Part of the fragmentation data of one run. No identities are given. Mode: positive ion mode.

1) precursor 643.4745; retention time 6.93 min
strong (>30%): 643.4734
medium (5-30%): 285.2429 479.3716
weak (<5%): 480.3709 481.4193 286.2473 482.4225 385.1908 414.2444 628.4824 640.4036 397.1889 355.2480 147.1057 335.2740 330.2095 400.2451 408.2323

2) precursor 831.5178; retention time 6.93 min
strong (>30%): 763.5289 764.5339
medium (5-30%): 765.5352 761.5146 761.2997 267.1418 401.0937 421.2755 290.9446 465.7976 527.2545 737.2259 304.1235 568.3287 291.1178 393.2204 577.2744 792.7890

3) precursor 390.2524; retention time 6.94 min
strong (>30%): 390.2523
medium (5-30%): 381.2459 381.7479 334.1902
weak (<5%): 372.7417 365.1589 372.2393 325.1811 383.1708 382.2539 334.6916 350.2423 359.2518 350.7480 295.1908 332.1895 167.0333 303.2060

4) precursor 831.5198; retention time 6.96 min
strong (>30%): 763.5320 764.5294
medium (5-30%): 765.5342 614.1155 827.5168 465.1706 295.1797 828.4731 253.1080 243.0806 247.0375 493.4028 631.2846 706.3953 815.6077 315.0950 350.6766 630.1549

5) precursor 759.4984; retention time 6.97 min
strong (>30%): 759.5003 651.4086
medium (5-30%): 757.4759 285.2433 577.4477 742.4919 286.2454 559.4335 275.1964 453.2852 745.5208 363.2395 605.4426 652.4137 381.2527 739.4926 229.1365 741.4816

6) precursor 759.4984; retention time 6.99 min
strong (>30%): 759.4977 757.4847 285.2422
medium (5-30%): 559.4341 577.4399 578.4465 741.4814 756.4713 560.4247 286.2502 651.3890 367.2553 745.5052 413.3108 275.2000 392.2579 743.4901 296.1688

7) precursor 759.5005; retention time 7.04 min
strong (>30%): 759.4987 757.4792
medium (5-30%): 741.4843 741.4064 435.2393 651.3849 363.2259 756.4928 705.3113 755.5445 337.3107 446.1636 723.5313 306.9449 420.1978 661.7888 280.2324 596.4538

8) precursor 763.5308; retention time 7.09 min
strong (>30%): 763.5302 761.5110
medium (5-30%): 759.5068 760.4980 366.2994 553.3400 363.1628
weak (<5%): 333.2109 347.2598 760.3335 109.0963 288.9146 173.0439 396.1424 183.1763 380.2264 366.2500 420.1848

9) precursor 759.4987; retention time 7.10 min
strong (>30%): 759.4982
medium (5-30%): 757.4890 651.3951 419.1825 285.2387 603.4195 129.0713 741.5417 738.5306 108.0614 661.2615 332.1146 366.3490 509.3434 183.1144 205.0207 708.0097 133.0105

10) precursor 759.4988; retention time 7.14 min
strong (>30%): 759.5001
medium (5-30%): 285.2379 757.4798 561.4532 612.8093 287.2492 742.4951 154.0882 326.1389 129.0713 756.4518 175.1553 528.3427 221.1482 386.1992 402.7696 439.3457 465.2222

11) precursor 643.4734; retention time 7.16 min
strong (>30%): 641.4591 643.4675
medium (5-30%): 285.2407 479.3813 641.3937 480.4103 227.1224 476.3160 480.3770 362.2994 274.1585 640.4188 410.7576 304.2589 415.2348 111.0466 301.1355 510.7863

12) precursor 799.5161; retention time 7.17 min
strong (>30%): 799.5143
medium (5-30%): 469.2753 353.2279 571.3088 797.4808 796.5417 470.2790 795.4818 797.4981
weak (<5%): 211.2081 241.1172 795.5411 682.3497 133.0954 285.2375 621.4699 313.2782 244.9990

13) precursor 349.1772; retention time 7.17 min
strong (>30%): 349.1761
medium (5-30%): 329.2173 270.3151 330.2195 134.0685 155.1450 221.1127 338.2171 214.9150 330.7196 276.2055 173.0937 347.2859 257.1972 259.7282 337.2393 305.1691 308.1596

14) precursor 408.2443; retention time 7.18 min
strong (>30%): 408.2433 369.1908
medium (5-30%): 387.2038 406.2917 333.1732 157.0972 310.2279 252.0933 158.9938 251.0971 392.2184 406.2201 241.1420 235.0918 349.1874 311.0417 368.8676 211.0345

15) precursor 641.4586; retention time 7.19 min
strong (>30%): 641.4593
medium (5-30%): 285.2416 479.3712 413.2169
weak (<5%): 623.4175 480.3754 415.2311 195.1421 624.4114 177.1259 414.2200 269.1719 639.4109 339.1794 286.2404 249.1379 111.1200 620.6832

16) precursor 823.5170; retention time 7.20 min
strong (>30%): 823.5111
medium (5-30%): 495.2897 569.2927 241.1637 570.2873 546.2562 821.4958 500.2659 159.9715 495.4013 693.3271 135.0451 239.0911 773.4957 496.3023 647.1555 647.4847 722.9106

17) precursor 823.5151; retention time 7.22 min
strong (>30%): 823.5170
medium (5-30%): 820.4803 821.5679 569.2846 495.2839 623.4172 406.2925 763.7624 821.5024 229.0643 220.1313 291.2096 354.1329 441.2922 181.1242 542.3529 193.1184 375.2303

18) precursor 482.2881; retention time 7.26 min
strong (>30%): 482.2860
medium (5-30%): 480.3087 479.2614 407.2900 309.1003 437.2166 308.9638 348.1061 447.0723 455.1505 143.0877 386.2424 447.7669 335.1430 408.2384 195.0343 288.9215 322.2007

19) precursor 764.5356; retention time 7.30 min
strong (>30%): 764.5338 761.5159 760.5062 762.5145
medium (5-30%): 385.1768 406.2877 280.0859 761.7942 208.1187 205.1319 625.2733 721.0816 607.4458 696.4384 379.7260 467.2851 627.0264 281.0493

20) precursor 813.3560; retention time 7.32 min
strong (>30%): 429.1629 211.0331 430.1657
medium (5-30%): 281.1105 811.4797 212.0408 810.4643 430.2224 297.1172 431.1703 371.1646 641.2902 219.1362 263.1014 648.2893 427.2099 407.1858
weak (<5%): 425.1447

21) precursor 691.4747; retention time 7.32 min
strong (>30%): 691.4747
medium (5-30%): 688.4594 689.4557 579.3632 241.1172 653.4855 199.1443 259.2023 301.2252 147.0815 376.2492 641.3809 372.9536 406.2905 496.7639 145.0633 687.8297 219.1247

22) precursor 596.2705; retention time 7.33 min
strong (>30%): 219.1373
medium (5-30%): 220.1400 589.2101 441.1612 423.1451 275.0982 529.2481 311.1151 442.1639 413.1655
weak (<5%): 293.1086 414.1634 511.2358 145.0638 294.1103 219.1813 329.1331 241.0479

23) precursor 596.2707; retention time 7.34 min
strong (>30%): 219.1369
medium (5-30%): 220.1408 145.0665 275.0923 589.2123 441.1555 423.1419 293.1058 311.1115 395.1509 159.0792 371.0747 529.2426 511.2332 405.1346 530.2421 413.1638
weak (<5%): 329.1273

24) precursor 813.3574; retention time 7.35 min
strong (>30%): 429.1631 211.0341 430.1644
medium (5-30%): 212.0377 811.4872 431.1712 219.1378 430.2243 811.4111 197.0099 481.2505
weak (<5%): 427.2133 793.3579 280.9525 285.2410 809.4546 426.2181

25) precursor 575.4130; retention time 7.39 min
strong (>30%): 575.4124
medium (5-30%): 413.3767
weak (<5%): 414.3759 395.3654 313.2802 380.2534 159.1142 255.2089 285.2455 455.3328 152.1180 393.2079 429.1676 396.3695 216.1129 354.6909 557.4384 517.3022

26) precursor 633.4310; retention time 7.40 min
strong (>30%): 633.4304
medium (5-30%): 631.4204 233.0153 229.1514 285.2399 631.3085 108.0903 362.9132 249.0467 287.1412 333.1708 170.0357 239.1125 443.4895 212.1636 360.2526 317.1190 288.9179

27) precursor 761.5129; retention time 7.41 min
strong (>30%): 761.5104 759.5010
medium (5-30%): 592.4147 600.4365 757.4940 759.0168 741.4980 285.2389 601.4416 212.2013 333.2326 143.1258 584.4117 670.1401 259.2088 583.4787
weak (<5%): 311.1049 323.2410

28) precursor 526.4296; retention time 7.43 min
strong (>30%): 327.2018
medium (5-30%): 526.4299 133.0874 328.2036 509.3815 512.3934 422.1869 485.2885 498.4911 212.2002 524.1877 213.1562 475.3260 223.0613 294.1445 418.1643 179.0515 179.1154

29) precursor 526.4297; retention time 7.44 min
strong (>30%): 327.1998 526.4326
medium (5-30%): 328.1992 133.0846 221.1342 301.1008 510.4335 370.1299 208.0698 177.1105 447.3203 388.2670 283.1637 149.0918 326.1782 145.0657 509.4090 150.0410

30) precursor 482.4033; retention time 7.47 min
strong (>30%): 283.1731
medium (5-30%): 283.2288 284.1770 416.6718 345.1894 364.7011 126.0948 327.0918 466.3844 441.6512 482.4012 285.2369 307.8520 422.3094 302.0789 340.2117 219.1341 461.3663

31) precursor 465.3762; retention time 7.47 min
strong (>30%): 283.1750 133.0835
medium (5-30%): 463.3044 178.1098 284.1760 195.1222 441.1526 285.1806 221.1421 177.1095 424.7219 407.2353 175.1131 342.3259 341.1485 134.0914 190.1069 241.1634

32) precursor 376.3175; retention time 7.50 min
strong (>30%): 376.3181
medium (5-30%): 225.0454 365.6522 166.9896 280.1790 305.0439 284.1609 339.1884 232.0954 269.2375 337.1900 157.0896 202.0053
weak (<5%): 361.2166 110.1027 323.1837 107.0829 279.1905

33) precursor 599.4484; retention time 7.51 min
strong (>30%): 599.4490
medium (5-30%): 212.1057 437.3372 515.2855 268.1544 229.0883 290.2457 329.1368 401.3369 597.3998
weak (<5%): 133.0656 526.1765 497.2966 285.2457 211.0346 323.1982 342.1310 421.2592

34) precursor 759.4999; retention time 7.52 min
strong (>30%): 759.4995
medium (5-30%): 757.4856 755.4680 599.4232 581.4155 435.2254 404.1128 268.1186 350.2520 391.2063 757.5427 323.1445 501.3705 406.2859 335.0591 525.4006 715.5872 739.6165

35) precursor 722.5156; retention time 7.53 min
strong (>30%): 719.5023 720.5123 722.5196
medium (5-30%): 669.5072 651.4941 705.5280 121.0988 703.5092 137.0985 206.1079 634.4907 157.0972 211.1502 481.3725 119.0879 289.1414 466.3434 351.3032

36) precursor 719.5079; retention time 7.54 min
strong (>30%): 719.5078
medium (5-30%): 608.3774 701.5042 705.5342
weak (<5%): 467.9306 717.4172 147.1170 163.1122 169.1001 607.3733 193.1183 173.1251 254.1167 159.1092 293.2441 375.1594 631.4447 669.5192

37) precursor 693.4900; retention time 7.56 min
strong (>30%): 693.4892
weak (<5%): 691.4713 561.4443 679.5153 213.1301 365.1640 193.0906 324.2581 574.7092 643.4764 313.2739 105.0781 659.4867 342.2487 353.1558 495.2952 644.5303 236.1427

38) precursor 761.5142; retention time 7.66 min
strong (>30%): 761.5137 759.4979
medium (5-30%): 743.5031 757.4814 605.4464 714.3897 298.2378 733.4976 601.4319 759.5948 568.3666 364.2796
weak (<5%): 318.2295 137.0951 135.1191 391.2025 439.4250 606.4232

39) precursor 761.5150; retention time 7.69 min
strong (>30%): 761.5140 759.4960
medium (5-30%): 743.5060 741.5075 757.4676 624.3777 744.5108 759.3679 207.0748 375.1979 202.0195 644.4090 381.2362 605.4293 754.0255 388.7026 141.1326 498.9135

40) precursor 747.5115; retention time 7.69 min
strong (>30%): 747.5110 745.5189
medium (5-30%): 744.5163 743.5043 536.3185 394.2521 377.1976 258.1812 633.3901 136.9576 147.1226 725.5033 201.1237 585.4564 678.2382 699.3616 537.3180 187.1004

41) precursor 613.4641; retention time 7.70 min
strong (>30%): 613.4695 286.2651 292.9067 611.3768 599.2911 142.9354 288.9180 566.9345 232.0348 340.2927 611.4993 551.2682 264.2706 611.4349 482.4151 567.0956 573.2263 574.3372

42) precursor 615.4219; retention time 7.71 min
strong (>30%): 615.4223
medium (5-30%): 613.4627 395.3612 300.2898 263.1231 313.1619 201.0334 203.0549 548.3513 241.1419 251.0925 613.4022 363.2356 212.1955 181.0946 495.3809 596.5363 604.9512

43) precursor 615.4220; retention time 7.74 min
strong (>30%): 615.4192
medium (5-30%): 212.2021 406.2516 573.2405 157.1320 135.1167 165.1199 188.1035
weak (<5%): 158.9987 263.1748 553.3917 104.0341 532.3669 613.3951 213.1621 421.4048 501.3169 367.1761

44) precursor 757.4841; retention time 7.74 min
strong (>30%): 757.4843 575.4200 649.3878 743.5137 647.3781 227.1493
medium (5-30%): 559.3915 744.5312 238.0949 165.1762 520.4169 601.4039 257.2290 299.2491 569.8146 741.8643 549.3491 692.3995

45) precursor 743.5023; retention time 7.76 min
strong (>30%): 743.5045
medium (5-30%): 741.4987 741.5274 367.2036 631.3715 532.3607 699.3533 391.2065 157.1271 700.3607 725.4991 740.4658 181.1054 226.9575 103.0701 248.1556 368.2410 195.1204

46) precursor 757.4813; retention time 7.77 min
strong (>30%): 757.4816 741.5015
medium (5-30%): 605.4292 647.3624 743.5052 516.7413 226.9485 130.1203 650.4079 257.2164 546.2981 435.1133 395.3704 471.2128 486.8772 162.0627 214.1425 456.1659

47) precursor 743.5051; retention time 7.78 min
strong (>30%): 743.5036 741.5047
medium (5-30%): 726.4990 119.0445 437.7662 650.3849 593.6818
weak (<5%): 540.8782 291.1960 315.2012 415.2028 561.2717 532.3683 741.3173 157.1172 360.2265 549.2655 410.2496

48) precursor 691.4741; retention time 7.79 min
strong (>30%): 691.4774
medium (5-30%): 324.1830 219.0253 688.4261 147.1009 182.1086 535.2090 585.3555 637.4055 513.4124 593.1727 631.3199 688.2688 284.2415 212.2116 625.5322 585.4615 555.2477

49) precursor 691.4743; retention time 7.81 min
strong (>30%): 691.4745
medium (5-30%): 212.2008 663.3974
weak (<5%): 688.5085 407.1833 181.1964 676.8808 559.4359 368.1951 430.7608 466.8850 587.3168 422.8825 139.0455 143.1258 349.2320 687.4067 318.6592

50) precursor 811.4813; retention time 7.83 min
strong (>30%): 811.4821 469.2842
medium (5-30%): 809.4678 653.3851 777.4695 542.3101 599.3603 707.4305 541.2944 654.4006 641.3925 808.5018 519.3322 170.8333 795.7952 225.0573 427.1990 168.0767

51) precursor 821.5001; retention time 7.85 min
strong (>30%): 821.4922 497.3129 567.2731 351.2139 313.2710 309.2435 439.3622 97.1012 819.4902 817.4841 803.4968 381.1466 560.7385 607.3465 315.2892 528.3470 249.1409 621.2432

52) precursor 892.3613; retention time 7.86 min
strong (>30%): 892.3613
medium (5-30%): 889.3370 847.5164 890.3681 842.5090 889.8649 826.4772 265.1415 680.9619 301.1802 539.2004 373.1289 434.2250 773.6391 808.0311 260.2062 565.2532 824.5272

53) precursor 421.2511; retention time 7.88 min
strong (>30%): 421.2527
medium (5-30%): 367.1743 419.2751 239.1525 389.7155 302.1343 335.1792 419.2328 211.2109 397.2324 201.0700 270.1131 287.1176 295.1523 350.6766 224.0880 239.1741 399.7155

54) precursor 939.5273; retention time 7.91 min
strong (>30%): 939.5281
medium (5-30%): 631.3274 897.3265 711.3240 343.2213 615.4218 285.2415 313.1019 293.0633 777.4656 936.5327 893.4331 632.3370 376.2123
weak (<5%): 644.2217 621.7939 380.1215 869.7131

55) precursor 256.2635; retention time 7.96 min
strong (>30%): 256.2622
weak (<5%): 103.9570 123.1178 152.1549 216.9242 212.2100 237.2205 198.9113

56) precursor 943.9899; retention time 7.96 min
strong (>30%): 943.9855
medium (5-30%): 285.1448 782.7227 894.4690 109.0984 403.1451 483.0725 672.4194 766.9775 941.5676 634.4991 480.3293 875.2396 451.3023 512.2988 785.3029 853.4609 921.7338

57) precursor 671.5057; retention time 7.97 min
strong (>30%): 671.5046
medium (5-30%): 509.4408
weak (<5%): 156.1083 669.4163 258.2580 526.1672 644.8082 319.2315 665.4393 611.4747 155.1053 669.5395 158.1166 348.2471 510.4670 611.4353 139.1089 584.3782

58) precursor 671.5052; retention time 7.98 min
strong (>30%): 671.5060
medium (5-30%): 509.4587
weak (<5%): 285.2422 510.4641 177.1126 602.6087 158.1141 257.2546 358.2270 378.2651 669.3458 188.1144 396.2216 440.3349 449.8201 359.2636 604.2515 507.4092

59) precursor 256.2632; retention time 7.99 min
strong (>30%): 256.2617
medium (5-30%): 214.1396 161.1315
weak (<5%): 167.0359 237.1377 189.1587 121.1032 232.0227 232.9179 123.0758 213.9153

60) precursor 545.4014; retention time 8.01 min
strong (>30%): 545.4012
weak (<5%): 498.4971 508.0020 510.0023 480.4861 411.3666 543.3964 401.2489 473.4661 507.5013 489.4700 490.3216 482.2372 212.2012 309.6741 526.9813 543.3708 219.1378

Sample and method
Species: Cyanobacteria
Instrument: maXis
Preparation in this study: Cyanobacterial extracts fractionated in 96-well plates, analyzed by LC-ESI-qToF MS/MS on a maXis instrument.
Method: LC-ESI-qToF MS/MS, maXis
Project: Cyanobacteria
Accession: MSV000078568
